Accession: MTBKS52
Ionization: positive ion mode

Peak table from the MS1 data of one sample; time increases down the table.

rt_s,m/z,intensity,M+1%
615,366.639,1.5e1,-
616,130.962,4.1e1,-
616,182.977,1.8e1,-
616,390.309,6.2e1,-
616,141.956,4.5e1,-
616,404.329,2.6e1,-
617,695.381,4.7e1,-
617,335.244,5.2e1,-
617,368.139,3.5e1,-
617,705.309,2.6e1,-
617,1032.525,2.5e1,-
617,367.637,2.4e1,-
618,695.399,5.0e1,-
618,732.282,2.2e1,-
618,366.138,3.7e1,-
618,425.277,3.0e1,-
619,261.220,4.9e1,-
619,376.297,2.7e1,-
619,426.272,1.5e1,-
619,1032.504,3.1e1,-
620,354.270,6.5e1,-
621,367.141,7.2e1,-
621,701.328,4.2e1,-
621,677.357,3.3e1,-
621,169.973,1.5e1,-
622,128.952,4.6e1,-
622,404.333,3.8e1,-
622,241.879,2.0e1,-
623,382.264,3.8e1,-
623,376.308,2.8e1,-
624,186.955,4.9e1,-
624,115.966,2.0e1,-
624,130.964,3.8e1,-
625,540.297,2.9e1,-
625,434.342,1.9e1,-
625,677.365,3.2e1,-
625,336.258,2.4e1,-
626,477.270,5.9e1,-
626,404.329,2.5e1,-
627,569.223,1.5e1,-
